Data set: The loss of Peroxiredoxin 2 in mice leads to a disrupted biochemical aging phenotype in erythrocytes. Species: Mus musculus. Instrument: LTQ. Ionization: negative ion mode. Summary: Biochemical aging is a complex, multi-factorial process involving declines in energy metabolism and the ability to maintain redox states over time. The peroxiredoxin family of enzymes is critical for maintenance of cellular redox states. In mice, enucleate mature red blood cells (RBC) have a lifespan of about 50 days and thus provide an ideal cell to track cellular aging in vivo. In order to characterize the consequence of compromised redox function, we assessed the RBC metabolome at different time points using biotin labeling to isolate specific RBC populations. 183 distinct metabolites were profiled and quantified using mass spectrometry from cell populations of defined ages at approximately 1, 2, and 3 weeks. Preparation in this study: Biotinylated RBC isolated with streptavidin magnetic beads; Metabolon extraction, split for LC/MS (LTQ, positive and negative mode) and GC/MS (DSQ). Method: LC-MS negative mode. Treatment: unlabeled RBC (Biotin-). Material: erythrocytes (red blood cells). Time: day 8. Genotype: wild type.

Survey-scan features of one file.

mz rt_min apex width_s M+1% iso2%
364.9 0.54 2.6e4 2 16 -
265.0 0.55 3.7e5 3 3 -
132.1 0.55 6.7e4 3 - -
530.8 0.55 4.3e4 2 8 5
191.0 0.57 6.2e4 3 8 -
185.1 0.57 3.3e4 3 - -
173.1 0.57 1.7e4 2 - -
362.8 0.59 2.9e4 2 22 -
289.1 0.60 2.4e4 4 - -
194.9 0.61 4.6e5 3 - -
292.8 0.61 2.5e5 3 - -
390.6 0.61 2.1e5 2 2 3
488.6 0.61 1.4e5 2 - -
117.1 0.61 4.9e4 3 8 -
115.1 0.61 3.7e4 3 - -
171.1 0.61 3.6e4 4 11 -
147.1 0.61 2.7e4 4 - -
231.0 0.61 2.3e4 4 - -
259.1 0.61 2.1e4 3 15 -
130.1 0.61 2.1e4 3 - -
354.1 0.61 2.0e4 3 - -
684.4 0.61 2.0e4 2 - -
143.0 0.61 1.4e5 3 5 -
586.5 0.61 6.7e4 2 - -
488.0 0.61 3.6e4 1 - -
506.1 0.61 2.8e4 2 - -
603.7 0.61 1.9e4 2 9 -
708.8 0.63 1.2e5 2 27 17
146.1 0.63 8.8e4 3 - -
806.7 0.63 3.0e4 1 42 -
133.1 0.63 3.5e5 4 - -
611.2 0.63 1.7e5 4 25 17
244.0 0.63 3.1e4 3 - -
207.0 0.63 2.9e4 4 - -
230.0 0.63 2.6e4 3 - -
347.1 0.63 2.2e4 2 - -
132.1 0.64 6.6e4 3 - -
302.9 0.65 4.5e4 3 29 -
464.3 0.65 3.4e4 3 19 -
141.0 0.65 2.8e4 3 - -
